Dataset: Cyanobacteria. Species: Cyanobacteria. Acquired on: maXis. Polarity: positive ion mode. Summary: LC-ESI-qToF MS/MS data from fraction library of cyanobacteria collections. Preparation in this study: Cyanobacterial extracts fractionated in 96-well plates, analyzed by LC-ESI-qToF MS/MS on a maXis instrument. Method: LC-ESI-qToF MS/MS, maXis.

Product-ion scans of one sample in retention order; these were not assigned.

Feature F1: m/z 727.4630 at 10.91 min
pic 135.003 / 8; pic 152.901 / 9; pic 252.871 / 8;
pic 312.307 / 8; pic 320.869 / 7; pic 387.238 / 10;
pic 447.299 / 9; pic 456.836 / 10; pic 472.284 / 8;
pic 660.815 / 10; pic 685.434 / 10; pic 724.642 / 10;
pic 725.403 / 11; pic 727.463 / 100

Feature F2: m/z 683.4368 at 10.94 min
pic 150.127 / 8; pic 179.118 / 9; pic 184.885 / 7;
pic 229.111 / 7; pic 294.947 / 7; pic 298.819 / 7;
pic 415.260 / 9; pic 437.278 / 7; pic 613.324 / 11;
pic 614.353 / 12; pic 634.848 / 7; pic 679.371 / 9;
pic 681.429 / 8; pic 683.432 / 100

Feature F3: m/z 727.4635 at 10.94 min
pic 200.951 / 8; pic 226.954 / 14; pic 252.877 / 15;
pic 294.939 / 13; pic 320.863 / 8; pic 362.925 / 7;
pic 388.849 / 7; pic 430.915 / 10; pic 592.816 / 14;
pic 630.423 / 7; pic 657.368 / 9; pic 724.496 / 8;
pic 725.447 / 10; pic 727.461 / 100

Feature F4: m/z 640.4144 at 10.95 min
pic 158.959 / 10; pic 215.078 / 10; pic 226.950 / 16;
pic 252.882 / 12; pic 269.140 / 10; pic 283.189 / 10;
pic 305.151 / 12; pic 404.966 / 11; pic 425.219 / 12;
pic 569.328 / 11; pic 570.315 / 16; pic 637.404 / 14;
pic 637.644 / 11; pic 640.415 / 100

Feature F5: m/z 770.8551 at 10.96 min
pic 136.010 / 11; pic 158.965 / 24; pic 209.041 / 11;
pic 226.952 / 100; pic 287.128 / 11; pic 292.907 / 11;
pic 362.927 / 19; pic 430.914 / 14; pic 471.795 / 12;
pic 498.901 / 25; pic 517.336 / 12; pic 566.888 / 26;
pic 634.879 / 39; pic 702.853 / 18

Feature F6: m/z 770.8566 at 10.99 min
pic 158.964 / 57; pic 226.953 / 100; pic 294.942 / 23;
pic 362.924 / 34; pic 395.438 / 20; pic 402.242 / 18;
pic 430.907 / 43; pic 431.915 / 19; pic 469.916 / 27;
pic 498.899 / 54; pic 566.884 / 45; pic 568.916 / 31;
pic 634.877 / 32; pic 767.529 / 19

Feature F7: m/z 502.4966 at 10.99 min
pic 182.893 / 11; pic 184.890 / 27; pic 223.093 / 9;
pic 226.954 / 17; pic 229.958 / 12; pic 246.073 / 9;
pic 252.885 / 11; pic 320.860 / 18; pic 369.170 / 10;
pic 437.239 / 12; pic 441.286 / 9; pic 458.940 / 10;
pic 500.521 / 24; pic 502.494 / 100

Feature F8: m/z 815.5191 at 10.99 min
pic 158.963 / 10; pic 200.948 / 10; pic 226.951 / 38;
pic 240.112 / 13; pic 265.965 / 20; pic 270.976 / 10;
pic 298.096 / 10; pic 301.174 / 11; pic 362.924 / 22;
pic 410.935 / 10; pic 472.231 / 10; pic 536.914 / 10;
pic 573.163 / 12; pic 815.509 / 100

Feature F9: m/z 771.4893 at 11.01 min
pic 158.962 / 13; pic 226.950 / 54; pic 294.936 / 9;
pic 320.868 / 9; pic 362.924 / 16; pic 401.943 / 11;
pic 430.911 / 21; pic 456.840 / 11; pic 475.311 / 12;
pic 498.895 / 32; pic 566.889 / 22; pic 634.867 / 10;
pic 670.435 / 10; pic 771.486 / 100

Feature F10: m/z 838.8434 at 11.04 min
pic 158.964 / 21; pic 226.952 / 100; pic 227.951 / 12;
pic 320.869 / 11; pic 362.930 / 16; pic 430.916 / 16;
pic 430.960 / 11; pic 469.923 / 13; pic 498.899 / 11;
pic 566.895 / 36; pic 634.875 / 15; pic 702.859 / 19;
pic 770.840 / 11; pic 771.495 / 23

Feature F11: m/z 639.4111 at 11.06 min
pic 226.949 / 17; pic 232.137 / 7; pic 259.265 / 8;
pic 311.305 / 9; pic 569.311 / 7; pic 569.374 / 7;
pic 570.328 / 11; pic 606.416 / 13; pic 614.697 / 8;
pic 630.919 / 8; pic 636.345 / 7; pic 636.387 / 7;
pic 637.406 / 9; pic 639.407 / 100

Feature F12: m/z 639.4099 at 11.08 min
pic 129.990 / 6; pic 158.965 / 10; pic 258.150 / 6;
pic 265.963 / 10; pic 283.263 / 6; pic 294.937 / 6;
pic 362.918 / 6; pic 402.953 / 5; pic 515.323 / 6;
pic 567.887 / 6; pic 569.315 / 23; pic 635.424 / 6;
pic 636.483 / 6; pic 639.407 / 100

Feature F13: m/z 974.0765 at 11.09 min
pic 226.951 / 40; pic 265.958 / 6; pic 294.930 / 8;
pic 362.934 / 7; pic 430.916 / 11; pic 431.922 / 7;
pic 438.496 / 6; pic 441.295 / 11; pic 494.566 / 100;
pic 495.431 / 9; pic 495.567 / 34; pic 496.577 / 8;
pic 702.863 / 13; pic 838.830 / 7

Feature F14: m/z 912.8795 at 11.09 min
pic 226.952 / 11; pic 307.893 / 9; pic 362.933 / 16;
pic 366.941 / 10; pic 368.953 / 9; pic 438.499 / 27;
pic 439.507 / 12; pic 494.565 / 100; pic 495.570 / 63;
pic 496.568 / 14; pic 566.891 / 11; pic 620.086 / 11;
pic 709.451 / 10; pic 772.858 / 10

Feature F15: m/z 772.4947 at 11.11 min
pic 142.903 / 14; pic 158.963 / 37; pic 217.129 / 15;
pic 226.953 / 91; pic 294.936 / 14; pic 430.918 / 72;
pic 431.914 / 13; pic 493.755 / 13; pic 498.892 / 44;
pic 566.886 / 42; pic 669.468 / 12; pic 708.976 / 13;
pic 739.493 / 14; pic 772.485 / 100

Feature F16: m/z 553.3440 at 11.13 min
pic 186.111 / 6; pic 268.298 / 10; pic 352.898 / 7;
pic 353.831 / 6; pic 441.216 / 8; pic 442.218 / 8;
pic 465.242 / 7; pic 482.274 / 6; pic 486.353 / 6;
pic 497.278 / 100; pic 498.284 / 34; pic 550.619 / 7;
pic 551.350 / 50; pic 551.831 / 7

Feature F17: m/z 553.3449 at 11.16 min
pic 122.094 / 9; pic 200.949 / 8; pic 215.083 / 6;
pic 318.235 / 6; pic 352.914 / 9; pic 426.199 / 6;
pic 441.218 / 17; pic 482.259 / 10; pic 489.371 / 6;
pic 497.277 / 100; pic 498.280 / 23; pic 550.627 / 7;
pic 551.351 / 71; pic 551.624 / 8

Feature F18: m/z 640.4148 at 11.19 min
pic 132.991 / 15; pic 155.059 / 16; pic 227.148 / 16;
pic 227.956 / 17; pic 254.988 / 19; pic 265.951 / 27;
pic 297.928 / 18; pic 302.169 / 24; pic 431.335 / 20;
pic 537.921 / 16; pic 569.318 / 20; pic 637.412 / 22;
pic 638.211 / 16; pic 640.415 / 100

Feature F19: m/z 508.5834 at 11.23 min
pic 71.924 / 6; pic 156.097 / 6; pic 185.080 / 5;
pic 256.297 / 6; pic 338.143 / 6; pic 437.234 / 8;
pic 441.297 / 7; pic 442.304 / 6; pic 469.328 / 11;
pic 473.438 / 7; pic 505.343 / 6; pic 506.434 / 7;
pic 506.567 / 17; pic 508.580 / 100

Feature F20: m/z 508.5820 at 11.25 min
pic 158.959 / 9; pic 215.086 / 7; pic 226.952 / 8;
pic 228.229 / 7; pic 287.141 / 10; pic 346.780 / 7;
pic 437.229 / 17; pic 441.297 / 25; pic 469.329 / 18;
pic 470.344 / 8; pic 480.512 / 8; pic 505.516 / 7;
pic 506.416 / 7; pic 508.580 / 100

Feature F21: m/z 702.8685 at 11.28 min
pic 158.963 / 20; pic 226.951 / 100; pic 227.950 / 11;
pic 257.096 / 14; pic 276.152 / 12; pic 294.925 / 15;
pic 362.924 / 19; pic 430.910 / 85; pic 561.327 / 9;
pic 566.881 / 14; pic 634.862 / 11; pic 698.999 / 13;
pic 699.391 / 10; pic 700.468 / 15

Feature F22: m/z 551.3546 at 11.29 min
pic 108.080 / 7; pic 123.119 / 8; pic 129.091 / 7;
pic 199.094 / 12; pic 200.106 / 7; pic 226.129 / 9;
pic 481.265 / 25; pic 482.264 / 11; pic 506.581 / 7;
pic 548.358 / 10; pic 548.468 / 7; pic 549.551 / 7;
pic 549.760 / 7; pic 551.354 / 100

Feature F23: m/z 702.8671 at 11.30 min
pic 129.985 / 17; pic 158.964 / 28; pic 226.949 / 79;
pic 271.079 / 10; pic 306.219 / 10; pic 362.928 / 23;
pic 378.185 / 9; pic 430.914 / 100; pic 431.912 / 14;
pic 498.899 / 13; pic 539.273 / 10; pic 556.026 / 11;
pic 584.464 / 10; pic 610.730 / 10

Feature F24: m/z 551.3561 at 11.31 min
pic 188.103 / 12; pic 254.294 / 9; pic 299.355 / 9;
pic 311.199 / 9; pic 359.212 / 9; pic 425.212 / 11;
pic 465.237 / 9; pic 465.285 / 9; pic 469.208 / 9;
pic 481.262 / 24; pic 482.263 / 9; pic 548.354 / 11;
pic 549.339 / 13; pic 551.354 / 100

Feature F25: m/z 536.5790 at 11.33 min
pic 90.974 / 10; pic 122.103 / 14; pic 129.987 / 32;
pic 158.962 / 17; pic 226.952 / 24; pic 245.065 / 11;
pic 265.963 / 33; pic 284.290 / 27; pic 470.338 / 20;
pic 492.535 / 22; pic 494.527 / 24; pic 503.830 / 10;
pic 534.567 / 14; pic 536.575 / 100

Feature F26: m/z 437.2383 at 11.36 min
pic 109.106 / 9; pic 184.894 / 13; pic 243.283 / 7;
pic 301.177 / 13; pic 320.861 / 21; pic 357.852 / 7;
pic 369.090 / 6; pic 371.156 / 13; pic 400.353 / 6;
pic 406.718 / 7; pic 421.778 / 6; pic 434.294 / 6;
pic 435.221 / 8; pic 437.233 / 100

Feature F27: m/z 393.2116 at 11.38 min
pic 158.964 / 18; pic 185.888 / 6; pic 220.124 / 5;
pic 226.951 / 18; pic 252.192 / 5; pic 252.812 / 5;
pic 290.086 / 6; pic 298.712 / 7; pic 323.172 / 6;
pic 333.162 / 6; pic 334.774 / 5; pic 390.243 / 5;
pic 391.215 / 5; pic 393.209 / 100

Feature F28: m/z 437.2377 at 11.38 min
pic 139.101 / 6; pic 149.035 / 6; pic 212.230 / 5;
pic 301.168 / 9; pic 302.955 / 6; pic 304.974 / 6;
pic 320.862 / 15; pic 360.024 / 8; pic 363.215 / 5;
pic 369.160 / 6; pic 374.194 / 6; pic 406.204 / 6;
pic 435.379 / 7; pic 437.236 / 100

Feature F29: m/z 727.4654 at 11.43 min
pic 107.968 / 8; pic 226.950 / 19; pic 237.172 / 8;
pic 320.868 / 16; pic 353.011 / 8; pic 437.086 / 10;
pic 517.524 / 8; pic 524.824 / 11; pic 657.363 / 11;
pic 685.432 / 28; pic 686.443 / 15; pic 725.420 / 12;
pic 725.508 / 10; pic 727.458 / 100

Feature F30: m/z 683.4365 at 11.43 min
pic 113.094 / 7; pic 136.112 / 7; pic 158.959 / 9;
pic 185.093 / 7; pic 221.084 / 7; pic 265.145 / 8;
pic 316.172 / 7; pic 320.864 / 9; pic 430.902 / 9;
pic 495.282 / 7; pic 545.019 / 7; pic 613.330 / 9;
pic 663.450 / 7; pic 683.435 / 100

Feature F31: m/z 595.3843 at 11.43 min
pic 148.832 / 11; pic 158.962 / 11; pic 184.888 / 8;
pic 226.950 / 18; pic 236.994 / 9; pic 268.294 / 8;
pic 321.852 / 8; pic 362.920 / 17; pic 492.582 / 8;
pic 525.281 / 14; pic 526.288 / 13; pic 551.889 / 9;
pic 575.318 / 11; pic 595.376 / 100

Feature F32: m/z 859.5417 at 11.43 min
pic 226.949 / 49; pic 252.170 / 11; pic 265.954 / 17;
pic 283.322 / 11; pic 362.926 / 11; pic 430.920 / 13;
pic 441.295 / 25; pic 503.235 / 11; pic 582.886 / 11;
pic 605.899 / 14; pic 778.860 / 13; pic 857.476 / 15;
pic 857.682 / 12; pic 859.533 / 100

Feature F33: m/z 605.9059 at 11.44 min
pic 158.962 / 29; pic 265.961 / 37; pic 282.310 / 100;
pic 289.875 / 30; pic 294.943 / 30; pic 333.956 / 33;
pic 362.928 / 38; pic 401.937 / 61; pic 437.236 / 37;
pic 469.928 / 40; pic 599.172 / 30; pic 603.295 / 30;
pic 603.393 / 32; pic 603.434 / 34

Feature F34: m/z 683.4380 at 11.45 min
pic 120.989 / 7; pic 158.967 / 7; pic 199.099 / 7;
pic 226.946 / 10; pic 228.957 / 6; pic 247.900 / 8;
pic 326.008 / 7; pic 430.915 / 17; pic 494.555 / 6;
pic 597.313 / 9; pic 681.396 / 8; pic 681.545 / 8;
pic 681.915 / 7; pic 683.434 / 100

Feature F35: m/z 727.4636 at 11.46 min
pic 226.947 / 15; pic 252.879 / 9; pic 320.861 / 10;
pic 352.911 / 8; pic 657.368 / 14; pic 658.371 / 14;
pic 660.789 / 9; pic 685.434 / 24; pic 686.437 / 21;
pic 687.443 / 9; pic 694.497 / 9; pic 725.459 / 11;
pic 725.557 / 10; pic 727.458 / 100

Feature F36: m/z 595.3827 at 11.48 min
pic 200.954 / 8; pic 201.084 / 8; pic 217.114 / 8;
pic 226.950 / 26; pic 317.201 / 11; pic 362.928 / 11;
pic 391.925 / 9; pic 394.937 / 8; pic 456.844 / 8;
pic 525.279 / 21; pic 526.299 / 14; pic 548.074 / 9;
pic 548.325 / 8; pic 595.380 / 100

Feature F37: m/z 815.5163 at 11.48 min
pic 136.115 / 10; pic 158.964 / 34; pic 226.951 / 17;
pic 362.935 / 10; pic 387.234 / 10; pic 430.921 / 10;
pic 453.292 / 10; pic 494.590 / 10; pic 583.888 / 10;
pic 585.375 / 11; pic 680.010 / 10; pic 680.929 / 10;
pic 757.495 / 10; pic 815.511 / 100

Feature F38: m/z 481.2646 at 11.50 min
pic 116.107 / 7; pic 127.148 / 7; pic 230.248 / 8;
pic 242.286 / 9; pic 411.226 / 7; pic 440.289 / 7;
pic 441.217 / 7; pic 441.297 / 36; pic 450.238 / 8;
pic 463.512 / 7; pic 478.273 / 10; pic 478.533 / 9;
pic 479.556 / 8; pic 481.263 / 100

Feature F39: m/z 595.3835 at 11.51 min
pic 158.962 / 10; pic 226.947 / 16; pic 271.113 / 8;
pic 298.341 / 9; pic 320.866 / 13; pic 362.929 / 21;
pic 456.832 / 15; pic 525.286 / 14; pic 526.300 / 15;
pic 529.315 / 9; pic 556.445 / 10; pic 592.655 / 9;
pic 593.364 / 10; pic 595.380 / 100

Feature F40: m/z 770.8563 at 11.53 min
pic 158.964 / 41; pic 226.951 / 100; pic 257.070 / 11;
pic 265.952 / 17; pic 362.925 / 46; pic 430.914 / 42;
pic 498.904 / 23; pic 566.893 / 22; pic 567.884 / 15;
pic 634.868 / 12; pic 634.903 / 16; pic 701.398 / 12;
pic 767.677 / 12; pic 768.557 / 18

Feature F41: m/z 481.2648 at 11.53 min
pic 151.107 / 8; pic 185.078 / 10; pic 211.118 / 10;
pic 226.952 / 12; pic 271.057 / 9; pic 293.128 / 8;
pic 311.301 / 9; pic 397.142 / 8; pic 439.387 / 9;
pic 441.297 / 26; pic 442.302 / 14; pic 451.230 / 9;
pic 479.320 / 9; pic 481.260 / 100

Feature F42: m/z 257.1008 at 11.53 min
pic 123.953 / 7; pic 126.094 / 8; pic 138.854 / 8;
pic 173.104 / 7; pic 174.114 / 8; pic 175.032 / 12;
pic 184.101 / 6; pic 199.155 / 10; pic 216.759 / 6;
pic 255.121 / 7; pic 255.152 / 8; pic 257.100 / 100

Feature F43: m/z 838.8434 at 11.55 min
pic 158.962 / 27; pic 226.952 / 100; pic 294.937 / 13;
pic 362.927 / 33; pic 430.910 / 13; pic 498.898 / 9;
pic 559.562 / 9; pic 566.889 / 27; pic 634.883 / 20;
pic 702.457 / 10; pic 702.866 / 44; pic 770.865 / 14;
pic 771.490 / 22; pic 826.814 / 19

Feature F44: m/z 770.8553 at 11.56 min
pic 158.963 / 51; pic 226.951 / 100; pic 362.928 / 34;
pic 363.921 / 26; pic 430.909 / 49; pic 437.162 / 21;
pic 498.906 / 74; pic 566.887 / 51; pic 575.870 / 19;
pic 607.411 / 18; pic 634.875 / 26; pic 701.381 / 20;
pic 702.883 / 20; pic 767.540 / 24

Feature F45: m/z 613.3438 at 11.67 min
pic 156.946 / 10; pic 158.959 / 9; pic 282.324 / 9;
pic 283.262 / 10; pic 298.182 / 8; pic 345.018 / 8;
pic 430.908 / 8; pic 435.748 / 8; pic 476.197 / 8;
pic 559.448 / 8; pic 577.283 / 10; pic 610.383 / 13;
pic 611.376 / 8; pic 613.341 / 100

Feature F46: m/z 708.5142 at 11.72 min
pic 158.964 / 12; pic 265.964 / 11; pic 439.200 / 32;
pic 440.197 / 13; pic 495.267 / 100; pic 496.267 / 31;
pic 497.270 / 14; pic 551.330 / 59; pic 552.334 / 30;
pic 607.391 / 32; pic 663.452 / 56; pic 664.455 / 30;
pic 665.460 / 17; pic 708.512 / 75

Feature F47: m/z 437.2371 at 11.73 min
pic 135.005 / 6; pic 181.079 / 6; pic 200.207 / 8;
pic 208.064 / 7; pic 301.167 / 6; pic 303.891 / 5;
pic 371.164 / 8; pic 394.415 / 8; pic 397.968 / 6;
pic 406.727 / 6; pic 434.305 / 14; pic 435.241 / 11;
pic 435.281 / 7; pic 437.237 / 100

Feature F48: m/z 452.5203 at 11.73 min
pic 165.016 / 8; pic 216.916 / 7; pic 243.290 / 6;
pic 256.296 / 6; pic 257.301 / 6; pic 314.174 / 8;
pic 314.971 / 7; pic 318.979 / 7; pic 338.170 / 7;
pic 379.790 / 8; pic 419.260 / 7; pic 431.443 / 7;
pic 450.365 / 7; pic 452.520 / 100

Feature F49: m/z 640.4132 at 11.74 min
pic 155.069 / 23; pic 167.137 / 23; pic 218.095 / 21;
pic 265.962 / 32; pic 283.277 / 18; pic 304.926 / 20;
pic 320.185 / 21; pic 520.579 / 18; pic 541.255 / 19;
pic 569.309 / 48; pic 592.316 / 18; pic 638.534 / 20;
pic 638.680 / 25; pic 640.411 / 100

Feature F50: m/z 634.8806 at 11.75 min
pic 158.963 / 35; pic 188.068 / 11; pic 215.188 / 12;
pic 226.951 / 100; pic 227.963 / 17; pic 265.970 / 11;
pic 294.935 / 18; pic 362.847 / 11; pic 362.927 / 61;
pic 430.913 / 78; pic 431.919 / 17; pic 491.290 / 13;
pic 498.897 / 13; pic 569.310 / 19

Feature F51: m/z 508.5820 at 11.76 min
pic 180.020 / 11; pic 264.262 / 13; pic 302.996 / 12;
pic 381.194 / 12; pic 437.228 / 10; pic 438.244 / 12;
pic 439.232 / 13; pic 441.291 / 17; pic 454.491 / 13;
pic 464.508 / 12; pic 475.289 / 12; pic 506.267 / 13;
pic 506.306 / 13; pic 508.580 / 100

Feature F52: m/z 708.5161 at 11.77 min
pic 439.200 / 15; pic 440.203 / 4; pic 495.264 / 50;
pic 496.266 / 16; pic 497.273 / 4; pic 551.328 / 24;
pic 552.330 / 11; pic 607.388 / 12; pic 608.391 / 6;
pic 663.453 / 86; pic 664.456 / 42; pic 665.458 / 10;
pic 708.510 / 100

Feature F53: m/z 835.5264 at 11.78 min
pic 158.962 / 12; pic 173.078 / 100; pic 174.082 / 12;
pic 226.949 / 28; pic 362.926 / 6; pic 403.269 / 4;
pic 430.911 / 6; pic 566.888 / 18; pic 634.871 / 6;
pic 685.437 / 5; pic 702.855 / 9; pic 770.848 / 7;
pic 771.487 / 7; pic 795.147 / 5

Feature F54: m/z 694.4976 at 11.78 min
pic 157.103 / 15; pic 226.951 / 34; pic 362.187 / 62;
pic 439.200 / 29; pic 495.264 / 70; pic 497.275 / 14;
pic 551.329 / 32; pic 552.326 / 25; pic 663.451 / 100;
pic 664.452 / 68; pic 665.460 / 17; pic 666.247 / 15;
pic 666.454 / 18; pic 694.488 / 72

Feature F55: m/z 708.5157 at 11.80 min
pic 439.203 / 13; pic 440.204 / 4; pic 495.266 / 50;
pic 496.268 / 16; pic 551.329 / 30; pic 552.331 / 13;
pic 607.389 / 11; pic 608.391 / 5; pic 663.454 / 99;
pic 664.456 / 37; pic 665.460 / 9; pic 708.512 / 100

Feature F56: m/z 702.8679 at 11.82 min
pic 158.964 / 32; pic 226.951 / 48; pic 294.934 / 12;
pic 362.926 / 20; pic 430.914 / 100; pic 431.912 / 10;
pic 439.200 / 11; pic 469.924 / 8; pic 495.262 / 39;
pic 498.906 / 10; pic 551.327 / 17; pic 566.882 / 13;
pic 607.388 / 10; pic 663.451 / 56

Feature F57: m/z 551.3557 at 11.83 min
pic 173.880 / 8; pic 189.161 / 7; pic 215.086 / 6;
pic 256.257 / 6; pic 260.926 / 6; pic 464.518 / 7;
pic 465.248 / 6; pic 465.537 / 7; pic 481.216 / 9;
pic 481.262 / 25; pic 482.277 / 15; pic 492.536 / 7;
pic 549.278 / 7; pic 551.352 / 100

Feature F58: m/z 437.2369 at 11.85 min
pic 78.015 / 8; pic 135.042 / 7; pic 156.993 / 8;
pic 197.966 / 9; pic 243.939 / 7; pic 258.278 / 7;
pic 277.146 / 8; pic 287.168 / 9; pic 315.165 / 8;
pic 383.171 / 11; pic 434.254 / 7; pic 434.285 / 8;
pic 435.283 / 10; pic 437.235 / 100

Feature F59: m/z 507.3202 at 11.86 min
pic 166.091 / 14; pic 282.289 / 10; pic 300.997 / 10;
pic 433.246 / 10; pic 437.149 / 12; pic 437.232 / 25;
pic 470.274 / 9; pic 491.338 / 10; pic 504.300 / 10;
pic 504.516 / 15; pic 504.829 / 12; pic 505.431 / 11;
pic 505.519 / 12; pic 507.324 / 100

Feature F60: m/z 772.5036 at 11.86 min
pic 108.081 / 48; pic 109.102 / 9; pic 158.964 / 21;
pic 226.951 / 100; pic 265.962 / 12; pic 294.939 / 10;
pic 362.927 / 33; pic 430.916 / 17; pic 441.262 / 17;
pic 498.900 / 21; pic 566.886 / 20; pic 634.877 / 41;
pic 702.875 / 29; pic 770.843 / 14

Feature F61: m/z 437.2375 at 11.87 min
pic 144.106 / 6; pic 254.294 / 5; pic 302.181 / 5;
pic 303.209 / 5; pic 320.866 / 7; pic 347.171 / 6;
pic 364.173 / 4; pic 375.198 / 5; pic 384.702 / 4;
pic 434.309 / 6; pic 435.206 / 5; pic 435.266 / 7;
pic 435.303 / 5; pic 437.238 / 100

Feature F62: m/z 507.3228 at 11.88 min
pic 214.118 / 11; pic 226.949 / 10; pic 265.958 / 16;
pic 304.977 / 10; pic 333.720 / 11; pic 422.226 / 10;
pic 437.241 / 26; pic 438.237 / 15; pic 441.302 / 11;
pic 505.285 / 15; pic 505.323 / 14; pic 505.518 / 18;
pic 505.552 / 13; pic 507.328 / 100

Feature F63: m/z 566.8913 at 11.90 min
pic 122.095 / 9; pic 158.963 / 48; pic 226.952 / 100;
pic 362.929 / 73; pic 363.925 / 12; pic 430.914 / 24;
pic 431.919 / 10; pic 478.538 / 9; pic 497.363 / 15;
pic 520.577 / 9; pic 522.563 / 13; pic 564.341 / 11;
pic 564.599 / 9; pic 565.357 / 10

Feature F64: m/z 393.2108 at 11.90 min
pic 120.992 / 6; pic 158.965 / 10; pic 163.102 / 6;
pic 167.029 / 5; pic 212.259 / 5; pic 226.951 / 9;
pic 249.156 / 6; pic 259.051 / 5; pic 265.948 / 4;
pic 269.167 / 5; pic 325.062 / 6; pic 391.154 / 5;
pic 391.192 / 9; pic 393.212 / 100

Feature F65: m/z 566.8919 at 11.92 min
pic 158.963 / 66; pic 226.951 / 100; pic 294.938 / 22;
pic 362.925 / 67; pic 363.921 / 18; pic 364.938 / 18;
pic 430.913 / 41; pic 498.908 / 14; pic 501.307 / 12;
pic 522.558 / 27; pic 523.565 / 12; pic 564.357 / 13;
pic 564.620 / 16; pic 565.342 / 17

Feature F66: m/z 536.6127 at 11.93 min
pic 226.956 / 11; pic 256.273 / 9; pic 265.963 / 35;
pic 266.963 / 8; pic 274.802 / 10; pic 282.321 / 10;
pic 284.327 / 8; pic 301.175 / 8; pic 367.196 / 8;
pic 401.938 / 12; pic 492.547 / 8; pic 534.440 / 8;
pic 534.562 / 8; pic 536.607 / 100

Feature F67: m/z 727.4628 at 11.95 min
pic 245.113 / 8; pic 265.956 / 13; pic 293.861 / 8;
pic 312.232 / 8; pic 344.213 / 9; pic 498.889 / 9;
pic 524.812 / 8; pic 657.381 / 10; pic 685.438 / 79;
pic 686.434 / 42; pic 687.441 / 13; pic 725.497 / 10;
pic 725.772 / 8; pic 727.461 / 100

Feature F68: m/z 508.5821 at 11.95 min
pic 134.088 / 10; pic 171.064 / 10; pic 237.182 / 10;
pic 267.963 / 9; pic 375.199 / 10; pic 425.176 / 10;
pic 438.228 / 10; pic 441.297 / 12; pic 442.305 / 10;
pic 467.460 / 10; pic 505.519 / 26; pic 506.263 / 10;
pic 506.564 / 15; pic 508.578 / 100

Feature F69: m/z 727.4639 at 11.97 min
pic 158.963 / 7; pic 216.922 / 6; pic 226.951 / 8;
pic 285.058 / 7; pic 294.941 / 6; pic 383.140 / 7;
pic 420.868 / 6; pic 562.848 / 7; pic 657.364 / 7;
pic 685.430 / 40; pic 686.435 / 32; pic 687.432 / 11;
pic 725.430 / 8; pic 727.459 / 100

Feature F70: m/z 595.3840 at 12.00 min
pic 149.098 / 8; pic 158.961 / 18; pic 226.952 / 16;
pic 284.285 / 8; pic 296.330 / 8; pic 350.116 / 9;
pic 362.924 / 10; pic 508.318 / 8; pic 523.297 / 9;
pic 525.288 / 19; pic 526.289 / 11; pic 527.320 / 8;
pic 592.394 / 9; pic 595.384 / 100

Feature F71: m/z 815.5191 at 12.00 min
pic 132.987 / 9; pic 150.132 / 10; pic 165.013 / 8;
pic 226.949 / 10; pic 269.948 / 10; pic 306.871 / 12;
pic 402.954 / 9; pic 420.867 / 8; pic 500.896 / 9;
pic 531.437 / 9; pic 657.355 / 10; pic 801.352 / 9;
pic 802.017 / 10; pic 815.514 / 100

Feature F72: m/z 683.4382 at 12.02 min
pic 149.117 / 6; pic 197.975 / 6; pic 219.154 / 7;
pic 226.952 / 25; pic 243.940 / 6; pic 336.189 / 6;
pic 379.926 / 7; pic 401.934 / 6; pic 495.278 / 6;
pic 520.569 / 6; pic 613.344 / 7; pic 635.421 / 6;
pic 681.421 / 7; pic 683.434 / 100

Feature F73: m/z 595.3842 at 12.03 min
pic 226.952 / 26; pic 253.887 / 10; pic 269.304 / 9;
pic 282.318 / 12; pic 294.937 / 10; pic 362.927 / 13;
pic 430.919 / 12; pic 461.033 / 10; pic 525.286 / 28;
pic 526.298 / 14; pic 548.274 / 10; pic 549.426 / 10;
pic 593.387 / 11; pic 595.383 / 100

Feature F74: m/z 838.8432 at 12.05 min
pic 158.964 / 18; pic 226.951 / 100; pic 294.934 / 17;
pic 362.927 / 17; pic 430.908 / 23; pic 440.944 / 8;
pic 467.541 / 9; pic 498.900 / 12; pic 566.887 / 30;
pic 607.409 / 12; pic 634.885 / 12; pic 702.853 / 25;
pic 771.484 / 9; pic 772.492 / 10

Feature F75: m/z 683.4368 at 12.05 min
pic 158.962 / 9; pic 226.948 / 15; pic 252.872 / 9;
pic 265.971 / 19; pic 362.916 / 8; pic 478.893 / 9;
pic 493.241 / 8; pic 511.845 / 9; pic 613.343 / 24;
pic 614.329 / 13; pic 664.424 / 11; pic 681.369 / 9;
pic 681.923 / 11; pic 683.433 / 100

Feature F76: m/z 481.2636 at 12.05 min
pic 100.037 / 6; pic 209.040 / 10; pic 252.957 / 6;
pic 254.282 / 8; pic 259.164 / 6; pic 279.147 / 6;
pic 441.296 / 28; pic 441.799 / 6; pic 446.225 / 6;
pic 465.521 / 6; pic 478.240 / 6; pic 478.736 / 7;
pic 479.247 / 11; pic 481.260 / 100

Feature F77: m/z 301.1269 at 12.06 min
pic 165.015 / 10; pic 184.893 / 21; pic 188.989 / 11;
pic 257.057 / 10; pic 283.165 / 8; pic 299.176 / 8;
pic 299.238 / 8; pic 301.123 / 100

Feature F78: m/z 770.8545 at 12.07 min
pic 158.964 / 14; pic 226.951 / 100; pic 362.923 / 26;
pic 430.908 / 47; pic 469.916 / 8; pic 498.900 / 41;
pic 499.913 / 15; pic 518.652 / 8; pic 566.889 / 22;
pic 567.884 / 8; pic 634.866 / 16; pic 635.859 / 10;
pic 664.926 / 9; pic 702.863 / 12

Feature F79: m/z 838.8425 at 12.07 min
pic 158.961 / 43; pic 226.950 / 100; pic 227.953 / 16;
pic 245.074 / 13; pic 362.925 / 28; pic 369.254 / 12;
pic 388.852 / 16; pic 430.907 / 16; pic 498.899 / 13;
pic 566.885 / 44; pic 634.875 / 20; pic 702.858 / 27;
pic 770.863 / 14; pic 771.479 / 18

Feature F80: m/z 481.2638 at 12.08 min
pic 158.965 / 6; pic 172.121 / 8; pic 188.988 / 6;
pic 225.103 / 7; pic 277.082 / 6; pic 303.144 / 6;
pic 333.223 / 7; pic 338.146 / 6; pic 382.263 / 6;
pic 439.894 / 6; pic 441.294 / 28; pic 442.296 / 10;
pic 456.163 / 6; pic 481.259 / 100

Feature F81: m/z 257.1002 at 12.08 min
pic 94.905 / 6; pic 120.988 / 7; pic 188.059 / 8;
pic 189.166 / 6; pic 255.130 / 5; pic 255.162 / 5;
pic 255.187 / 8; pic 257.099 / 100

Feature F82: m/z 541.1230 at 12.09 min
pic 122.094 / 15; pic 200.955 / 9; pic 254.278 / 15;
pic 265.961 / 10; pic 281.059 / 9; pic 282.319 / 11;
pic 336.929 / 14; pic 458.937 / 11; pic 537.613 / 17;
pic 538.591 / 12; pic 539.276 / 13; pic 539.323 / 9;
pic 539.387 / 9; pic 541.119 / 100

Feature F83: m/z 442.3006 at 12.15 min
pic 194.960 / 22; pic 226.955 / 27; pic 259.044 / 23;
pic 273.139 / 26; pic 315.152 / 26; pic 355.140 / 30;
pic 376.238 / 27; pic 385.138 / 26; pic 399.243 / 36;
pic 406.731 / 25; pic 439.317 / 41; pic 439.518 / 26;
pic 440.255 / 21; pic 442.301 / 100

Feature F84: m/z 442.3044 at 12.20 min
pic 158.961 / 54; pic 226.959 / 41; pic 236.989 / 31;
pic 260.117 / 30; pic 274.063 / 36; pic 315.140 / 29;
pic 324.322 / 26; pic 325.276 / 29; pic 353.232 / 28;
pic 375.940 / 26; pic 401.262 / 27; pic 406.215 / 31;
pic 439.496 / 35; pic 442.302 / 100

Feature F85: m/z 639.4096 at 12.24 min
pic 226.951 / 10; pic 265.963 / 5; pic 401.938 / 7;
pic 430.909 / 8; pic 432.920 / 5; pic 498.890 / 4;
pic 520.579 / 5; pic 569.317 / 6; pic 636.514 / 6;
pic 636.695 / 5; pic 637.309 / 6; pic 637.384 / 5;
pic 637.426 / 4; pic 639.408 / 100

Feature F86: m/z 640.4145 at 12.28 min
pic 158.958 / 32; pic 198.097 / 15; pic 226.947 / 48;
pic 265.962 / 19; pic 283.268 / 14; pic 304.890 / 14;
pic 333.107 / 16; pic 477.300 / 15; pic 490.887 / 15;
pic 569.312 / 28; pic 571.325 / 18; pic 638.675 / 19;
pic 638.880 / 14; pic 640.410 / 100

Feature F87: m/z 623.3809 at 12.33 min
pic 200.952 / 13; pic 226.945 / 14; pic 317.053 / 100;
pic 318.059 / 31; pic 335.069 / 38; pic 336.073 / 15;
pic 522.598 / 11; pic 523.215 / 31; pic 524.229 / 20;
pic 565.245 / 13; pic 579.287 / 29; pic 580.286 / 35;
pic 620.515 / 11; pic 623.376 / 33

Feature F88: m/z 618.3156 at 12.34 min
pic 226.950 / 11; pic 315.057 / 100; pic 316.060 / 12;
pic 317.053 / 31; pic 333.068 / 34; pic 335.063 / 20;
pic 336.066 / 11; pic 521.224 / 59; pic 522.226 / 17;
pic 523.222 / 36; pic 577.285 / 60; pic 578.290 / 17;
pic 579.282 / 21; pic 580.287 / 13

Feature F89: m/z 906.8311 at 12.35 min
pic 158.966 / 16; pic 226.950 / 100; pic 227.967 / 22;
pic 294.940 / 19; pic 362.923 / 39; pic 362.953 / 16;
pic 430.910 / 16; pic 498.903 / 15; pic 566.889 / 24;
pic 634.877 / 27; pic 702.867 / 18; pic 770.851 / 44;
pic 838.850 / 17; pic 903.563 / 27

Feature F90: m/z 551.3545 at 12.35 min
pic 122.097 / 10; pic 209.047 / 11; pic 214.118 / 9;
pic 226.962 / 9; pic 254.289 / 9; pic 282.314 / 9;
pic 394.082 / 11; pic 478.537 / 11; pic 481.255 / 36;
pic 482.261 / 16; pic 503.282 / 11; pic 508.544 / 16;
pic 549.320 / 11; pic 551.353 / 100

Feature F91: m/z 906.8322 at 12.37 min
pic 226.951 / 100; pic 277.187 / 14; pic 294.939 / 13;
pic 362.928 / 47; pic 401.952 / 13; pic 430.913 / 38;
pic 566.936 / 14; pic 634.873 / 22; pic 636.893 / 21;
pic 702.865 / 18; pic 770.849 / 18; pic 772.866 / 12;
pic 903.566 / 26; pic 904.578 / 26
